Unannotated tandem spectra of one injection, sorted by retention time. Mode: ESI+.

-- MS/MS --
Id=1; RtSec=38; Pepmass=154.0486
ProductMz|abundance
154.0491|100
97.0295|11
113.0338|10
123.9918|9
126.0502|9
113.0698|9
123.0071|9
115.0316|8
136.0390|8
116.0153|7
127.0422|7
141.9658|7
119.0847|6
142.0171|6

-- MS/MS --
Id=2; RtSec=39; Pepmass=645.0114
ProductMz|abundance
645.0070|100
471.9179|14
622.0184|14
374.0201|12
181.9699|12
396.8071|12
353.9554|12
355.8490|12
320.9849|11
452.0118|11
423.8831|11
505.1127|11
212.0547|10
265.0213|10

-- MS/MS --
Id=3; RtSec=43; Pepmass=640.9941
ProductMz|abundance
602.0244|100
609.4842|47
308.7268|41
230.0367|40
176.0408|38
81.0684|36
294.0218|35
353.9550|35
398.9836|35
126.0601|33
299.0590|33
393.6591|33
457.9860|33
547.8790|33

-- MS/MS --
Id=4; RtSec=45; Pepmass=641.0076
ProductMz|abundance
641.0010|100
602.0244|49
416.1119|32
548.8950|32
289.9487|31
180.8057|30
343.0409|30
579.2982|27
637.9355|27
298.0740|24
329.9485|24
365.0387|24
617.8837|24
239.0375|23

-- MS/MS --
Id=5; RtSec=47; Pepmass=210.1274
ProductMz|abundance
186.9635|100
149.0600|69
140.0312|67
142.9520|58
175.0815|55
119.0244|49
142.0764|37
189.1168|37
109.1059|36
177.1003|34
98.0223|31
143.9910|31
98.9762|28
165.0538|28

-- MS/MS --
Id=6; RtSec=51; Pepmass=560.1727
ProductMz|abundance
202.0510|100
220.0617|35
122.0935|24
381.1116|22
203.0536|11
301.1574|7
83.0875|7
382.1139|6
383.1155|5
221.0638|4
346.0716|4
381.0362|4
351.0189|3
197.1024|3

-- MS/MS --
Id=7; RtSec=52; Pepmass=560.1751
ProductMz|abundance
202.0517|100
220.0605|42
122.0942|40
381.1120|24
204.0494|10
203.0544|6
382.1185|5
140.1034|3
383.1161|3
123.0965|3
170.9721|3
350.0537|3
119.9701|3
222.0594|3

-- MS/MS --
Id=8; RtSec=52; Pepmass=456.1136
ProductMz|abundance
433.0985|100
188.9851|72
170.9724|65
268.9399|38
456.1174|27
351.0164|26
286.9513|22
250.9294|22
135.9393|20
204.9641|16
186.9492|16
235.2177|16
299.0613|16
449.0663|13

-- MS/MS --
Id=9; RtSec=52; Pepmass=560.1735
ProductMz|abundance
202.0509|100
381.1134|34
220.0611|28
122.0948|23
123.0991|6
203.0528|6
346.0753|5
204.0474|4
347.0573|3
83.0838|3
351.0309|3
433.1060|3
382.1122|3
221.0650|2

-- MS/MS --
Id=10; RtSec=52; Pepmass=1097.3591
ProductMz|abundance
202.0510|100
381.1120|99
560.1714|72
739.2366|19
220.0609|19
561.1761|13
382.1145|12
562.1688|12
383.1075|11
740.2559|9
197.0948|7
122.0905|5
741.2368|5
221.0662|5

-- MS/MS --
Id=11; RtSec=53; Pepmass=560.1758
ProductMz|abundance
202.0502|100
220.0627|48
122.0935|39
381.1150|36
203.0524|10
382.1103|8
333.9319|6
301.1547|6
398.0808|5
202.0089|5
351.0246|5
204.0386|4
221.0629|4
383.1172|4

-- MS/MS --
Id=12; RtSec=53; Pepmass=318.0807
ProductMz|abundance
272.0463|100
295.0635|96
290.0578|55
313.0768|43
189.9662|29
254.0361|26
311.0353|24
293.0198|23
236.0245|22
218.0194|20
172.0403|18
188.0401|16
312.0298|15
170.0254|14

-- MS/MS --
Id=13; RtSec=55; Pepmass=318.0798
ProductMz|abundance
295.0645|100
272.0507|68
290.0581|43
236.0266|20
135.9388|17
293.0319|16
188.0383|14
313.0712|14
172.0427|12
254.0397|11
150.0593|11
171.9582|9
149.0605|8
154.0291|8

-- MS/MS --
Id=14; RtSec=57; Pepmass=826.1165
ProductMz|abundance
622.0236|100
205.0961|44
188.0704|36
644.0150|17
587.5565|13
151.0121|13
714.1942|12
622.1771|11
454.5354|10
644.9899|10
689.6155|10
425.7000|10
695.4532|10
189.0818|10

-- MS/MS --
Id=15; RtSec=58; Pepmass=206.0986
ProductMz|abundance
188.0710|100
146.0597|52
144.0823|19
189.0743|13
132.0818|9
118.0629|7
170.0591|7
142.0658|6
159.0933|6
147.0686|5
143.0695|4
115.0514|3

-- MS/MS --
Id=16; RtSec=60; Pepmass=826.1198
ProductMz|abundance
622.0290|100
205.0960|28
623.0464|24
188.0748|12
645.0405|10
269.9383|10
540.0043|10
514.9927|9
436.9695|9
570.0991|9
789.5035|9
622.9672|8
735.9917|8
559.6484|8

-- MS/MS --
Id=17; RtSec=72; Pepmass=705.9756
ProductMz|abundance
644.0109|100
705.9707|23
645.0008|11
602.0195|9
89.1039|8
483.0831|8
537.9650|7
500.9389|6
643.6557|6
586.5278|6
384.8632|6
579.9254|6
603.0140|6
640.9910|6

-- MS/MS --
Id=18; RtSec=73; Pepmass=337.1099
ProductMz|abundance
130.0633|100
210.0422|29
232.1217|28
232.9156|28
235.1334|27
251.2296|27
257.1572|26
264.0813|25
298.9263|25
196.0988|22
132.0455|20
326.9092|20
319.1189|19
214.9200|18

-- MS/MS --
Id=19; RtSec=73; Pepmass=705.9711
ProductMz|abundance
644.0111|100
645.0158|17
602.0273|9
550.5387|7
679.1523|7
494.2328|6
551.2331|6
254.9209|6
582.2898|6
574.6855|6
339.2298|5
560.2668|5
591.9744|5
80.9493|5

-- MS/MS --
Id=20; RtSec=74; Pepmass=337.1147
ProductMz|abundance
130.0645|100
176.0795|97
189.0428|72
277.1445|69
296.1608|69
331.9044|56
252.0178|53
314.8669|50

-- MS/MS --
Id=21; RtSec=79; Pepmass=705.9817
ProductMz|abundance
644.0154|100
705.9855|28
645.0145|27
602.0410|10
622.0458|9
442.9924|8
602.0057|8
204.9744|8
197.0748|7
312.0541|7
362.9190|7
386.8071|7
469.8277|7
540.9981|7

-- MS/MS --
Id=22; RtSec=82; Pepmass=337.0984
ProductMz|abundance
337.1029|100
206.1173|11
207.1229|7
240.9662|5
83.0844|5
253.0582|5
258.0172|4
279.0518|3
312.8962|3
131.0044|3
219.0228|3
331.2087|3
123.1202|3
167.0322|3

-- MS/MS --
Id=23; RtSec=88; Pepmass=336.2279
ProductMz|abundance
336.2298|100
206.1177|45
143.1191|8
114.0900|6
165.0405|6
299.9871|5
107.0476|5
334.2036|5
237.0017|4
290.9992|4
120.8875|4
250.0418|4
112.9921|4
113.9658|4

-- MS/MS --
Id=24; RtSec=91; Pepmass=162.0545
ProductMz|abundance
162.0563|100
134.0581|8
144.0432|8
115.9638|6
140.9848|5
116.0311|5
116.0515|5
138.0253|4
91.0497|3

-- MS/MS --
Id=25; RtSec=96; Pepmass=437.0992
ProductMz|abundance
230.0425|100
230.0107|11
411.9785|8
202.0118|7
404.9498|6
239.0865|6
224.0469|6
178.0336|5
231.0396|5
220.0316|5
252.1073|5
332.0836|5
337.0531|5
409.4688|5

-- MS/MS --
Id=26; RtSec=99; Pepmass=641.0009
ProductMz|abundance
640.9971|100
602.0309|92
456.5058|67
304.0331|66
345.2813|56
403.8590|50
520.6176|48
278.0529|44
602.0708|44
444.7162|41
624.9222|41
391.9865|39
248.9862|38
417.0836|38

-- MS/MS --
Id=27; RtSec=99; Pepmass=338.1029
ProductMz|abundance
282.0338|100
336.2275|61
206.1219|50
130.0622|48
336.1729|41
308.9132|40
324.1934|36
238.0432|31
130.0482|26
239.2366|25
301.0147|24
207.1173|23
332.2310|22
141.0136|22

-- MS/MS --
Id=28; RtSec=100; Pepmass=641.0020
ProductMz|abundance
640.9949|100
602.0299|88
294.9886|46
374.9217|45
510.4807|45
384.2463|42
518.0078|42
562.5462|42
571.0272|39
451.0098|30
245.9250|29
373.4548|29
246.9134|28
416.8510|27

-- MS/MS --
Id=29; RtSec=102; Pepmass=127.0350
ProductMz|abundance
127.0381|100
84.9585|31
102.9690|8
116.9752|7
99.0395|6
109.0180|6
84.9445|5

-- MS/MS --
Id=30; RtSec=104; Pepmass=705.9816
ProductMz|abundance
644.0140|100
553.9527|13
607.1631|11
442.0059|8
582.0043|8
588.4366|8
354.8316|8
508.4058|7
645.0182|7
602.0250|7
644.9501|7
532.7842|6
543.4902|6
648.5952|6

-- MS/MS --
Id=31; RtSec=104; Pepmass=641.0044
ProductMz|abundance
641.0042|100
602.0203|83
132.9383|37
517.9944|33
497.5097|31
266.9869|29
361.2161|29
230.1719|28
316.0098|27
329.1438|26
582.0164|25
389.9521|25
401.9692|25
610.5474|25

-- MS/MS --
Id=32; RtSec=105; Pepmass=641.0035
ProductMz|abundance
641.0037|100
602.0265|50
125.9931|38
601.9880|38
622.0371|32
497.0166|26
244.8489|22
519.4720|21
603.4896|19
505.8048|18
290.9379|17
314.1271|17
562.0093|17
630.9644|17

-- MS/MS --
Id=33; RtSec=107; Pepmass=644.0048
ProductMz|abundance
644.0115|100
641.0038|11
602.0161|4
641.5098|3
252.9331|2
487.9828|2
603.0233|2
333.0880|2
315.9908|2
467.7674|2
450.8854|2
456.9741|2
540.1251|2
615.5060|2

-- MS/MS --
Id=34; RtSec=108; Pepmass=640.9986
ProductMz|abundance
640.9988|100
602.0250|58
566.4833|46
622.0179|45
235.9820|41
138.0590|38
415.9804|36
246.0720|33
389.9686|32
541.3966|30
603.0256|30
427.8767|27
526.4136|27
593.3309|27

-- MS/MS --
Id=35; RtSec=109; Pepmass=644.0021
ProductMz|abundance
644.0082|100
641.0044|14
641.5154|4
602.0161|4
455.9596|2
418.4864|2
518.0109|2
551.9749|2
588.4799|2
373.9937|2
603.0153|2
641.4042|2
268.9361|2
357.9189|2

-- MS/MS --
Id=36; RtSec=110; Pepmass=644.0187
ProductMz|abundance
644.0150|100
641.0070|15
602.0200|10
641.5001|7
308.9917|5
461.0176|4
502.0047|4
545.4059|4
206.1759|4
472.8141|4
376.9902|4
311.1402|4
430.8987|4
425.4955|3

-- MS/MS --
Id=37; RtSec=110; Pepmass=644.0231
ProductMz|abundance
641.0026|100
602.0257|40
641.4992|23
542.0085|22
434.8551|18
398.0271|17
347.9818|16
642.0038|15
640.9429|14
329.2091|13
445.7163|13
540.0183|13
575.0635|12
167.1149|12

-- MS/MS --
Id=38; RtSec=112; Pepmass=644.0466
ProductMz|abundance
641.0026|100
602.0240|92
455.9919|53
463.0876|35
603.0198|34
642.0178|34
460.7549|27
311.0083|26
458.8738|26
641.5084|26
243.9535|24
268.9886|24
258.9810|23
549.0709|23

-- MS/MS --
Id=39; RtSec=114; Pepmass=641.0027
ProductMz|abundance
641.0038|100
602.0190|65
185.9485|29
514.7406|25
154.0443|23
582.0325|23
390.0122|19
601.5706|19
292.9257|18
332.9395|18
287.9462|17
186.0934|17
295.1964|17
583.0326|17

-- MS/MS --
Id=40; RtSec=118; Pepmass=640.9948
ProductMz|abundance
640.9982|100
602.0228|44
474.5178|22
465.9799|21
556.0849|20
121.0345|19
384.9421|19
264.9694|19
423.1088|18
609.1951|18
638.1445|18
330.1591|17
450.5012|17
514.0460|17

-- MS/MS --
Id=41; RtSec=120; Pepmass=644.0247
ProductMz|abundance
641.0068|100
462.9481|23
520.9568|19
641.4991|19
203.1172|17
457.4074|17
603.0310|16
395.9692|16
593.4416|16
609.4811|16
499.3524|15
391.8426|15
516.1645|15
602.0259|15

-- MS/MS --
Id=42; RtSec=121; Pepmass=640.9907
ProductMz|abundance
602.0246|100
640.9918|58
82.9412|30
435.0681|28
489.7652|27
505.0989|25
182.9668|25
254.9300|24
297.0505|24
415.9727|24
541.9944|24
603.0651|24
511.3688|23
637.9689|23

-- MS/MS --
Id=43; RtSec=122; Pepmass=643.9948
ProductMz|abundance
641.0021|100
641.5051|59
582.0246|26
602.0256|22
625.2673|15
492.4743|14
593.6560|14
332.2207|14
283.7856|13
333.2185|13
158.1004|12
557.4200|12
311.9389|12
571.1228|12

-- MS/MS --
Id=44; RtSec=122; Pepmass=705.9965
ProductMz|abundance
644.0123|100
645.0132|21
602.0182|18
622.0299|17
84.0826|13
601.9873|12
301.0749|12
369.8024|11
536.1798|11
353.8679|10
590.5254|10
408.0780|10
430.8435|10
366.1168|10

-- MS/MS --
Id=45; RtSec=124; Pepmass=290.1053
ProductMz|abundance
290.1016|100
157.0993|17
242.1002|15
140.0741|15
91.9801|12
267.2133|12
266.9937|11
237.9264|10
130.1053|10
97.0263|9
198.1045|8
84.9602|8
113.1096|8
151.0336|8

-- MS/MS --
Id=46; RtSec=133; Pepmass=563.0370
ProductMz|abundance
293.0127|100
294.0213|15
311.0199|15
345.0002|12
271.0363|8
537.9110|8
400.4680|7
363.0203|6
295.0167|6
361.2097|6
418.0503|6
220.0270|6
296.1590|5
149.0587|5

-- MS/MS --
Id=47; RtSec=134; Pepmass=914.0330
ProductMz|abundance
293.0140|100
644.0122|13
294.0216|13
295.0081|7
451.5091|6
318.1415|6
585.9417|6
596.9872|6
333.9510|6
414.2825|6
677.9882|6
756.9531|6
243.0110|5
624.4335|5

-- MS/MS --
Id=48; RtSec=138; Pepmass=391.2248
ProductMz|abundance
303.1239|100
89.1068|69
285.1122|39
165.0536|33
133.0685|16
216.0896|11
348.7306|10
372.0118|10
305.1420|10
229.0520|9
248.0454|9
333.6647|9
374.1478|9
386.0690|9

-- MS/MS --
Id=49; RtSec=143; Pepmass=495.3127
ProductMz|abundance
493.2845|100
466.2701|53
225.0967|31
155.1221|25
435.9243|24
265.0806|23
134.0230|22
292.9972|22
419.9924|21
223.1520|20
84.0806|20
419.1939|20
225.0488|19
432.8808|19

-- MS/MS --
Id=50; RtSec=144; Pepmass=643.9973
ProductMz|abundance
602.0190|100
641.0067|64
598.9130|45
248.9233|43
562.0074|43
502.4536|42
267.1030|38
593.2993|35
418.9578|33
314.0305|32
349.3610|31
486.5350|31
543.0828|30
147.9523|28

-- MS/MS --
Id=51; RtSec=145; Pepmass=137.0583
ProductMz|abundance
137.0616|100
122.0351|29
83.0297|8
105.0367|4

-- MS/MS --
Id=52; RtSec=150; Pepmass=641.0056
ProductMz|abundance
602.0285|100
640.9987|83
603.0265|43
329.7345|29
514.5201|26
514.9658|25
427.0182|25
248.9212|24
455.9837|24
567.4228|24
570.3676|24
150.0557|23
337.0797|23
353.0003|23

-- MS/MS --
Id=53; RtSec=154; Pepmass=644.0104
ProductMz|abundance
644.0108|100
641.0034|12
642.3943|5
297.0372|5
438.8783|5
602.0153|5
173.0792|4
389.4256|4
622.9611|4
346.0062|4
324.0123|4
113.1087|4
333.3195|4
408.9489|4

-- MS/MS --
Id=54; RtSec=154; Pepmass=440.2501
ProductMz|abundance
440.2514|100
294.2181|69
206.1165|43
147.0431|29
277.1916|21
292.1982|16
438.2382|11
207.1238|8
204.1039|8
119.0533|8
240.9598|7
101.0801|7
205.1111|7
223.1462|6

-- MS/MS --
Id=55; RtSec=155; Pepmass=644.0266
ProductMz|abundance
602.0240|100
641.0198|59
572.0956|46
642.0753|40
267.9474|34
352.0845|31
484.5038|31
642.2912|31
129.0510|28
577.6433|28
634.8081|28
202.0850|27
88.0379|25
131.1712|25

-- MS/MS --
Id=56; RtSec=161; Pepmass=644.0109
ProductMz|abundance
644.0134|100
641.0061|16
485.0413|10
441.2590|7
349.9626|6
602.0219|5
224.9794|5
421.0216|5
330.1020|5
195.8124|5
468.5072|5
492.0555|5
299.3381|5
430.5224|5

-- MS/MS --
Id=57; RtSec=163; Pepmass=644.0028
ProductMz|abundance
644.0121|100
602.0153|28
640.9993|26
622.0551|9
478.5363|7
582.0151|7
496.1243|7
421.1412|7
154.0944|6
271.0023|6
280.7953|6
579.9483|6
572.0766|6
411.1220|6

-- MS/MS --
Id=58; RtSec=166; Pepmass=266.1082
ProductMz|abundance
266.1108|100
182.0478|28
248.1008|24
179.0850|18
148.0504|17
205.0517|12
182.0106|12
189.9688|11
178.0412|10
115.0532|10
191.0704|10
136.9287|9
183.0034|9
184.0275|9

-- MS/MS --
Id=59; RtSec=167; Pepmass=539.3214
ProductMz|abundance
539.3188|100
147.0444|39
393.2841|17
317.1204|8
171.1486|8
100.0754|7
207.1195|7
277.1929|7
375.2726|6
206.1150|6
99.0941|6
438.4556|5
392.1761|5
351.2768|5

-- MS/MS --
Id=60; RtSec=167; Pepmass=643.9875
ProductMz|abundance
640.9995|100
602.0182|74
642.3968|37
535.1757|35
623.6304|34
588.9778|32
641.5131|31
422.4323|27
502.9915|27
559.4583|27
288.9549|27
457.7367|25
292.0403|24
519.0828|24

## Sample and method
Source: Homo sapiens
Instrument: impact
Study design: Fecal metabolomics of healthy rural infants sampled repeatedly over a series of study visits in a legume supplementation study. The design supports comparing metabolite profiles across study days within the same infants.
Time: day 12
Clinical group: healthy
Extract: ethanol-water (9:1)
Material: feces
Method: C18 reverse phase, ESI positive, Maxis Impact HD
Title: Malawi Legume Study
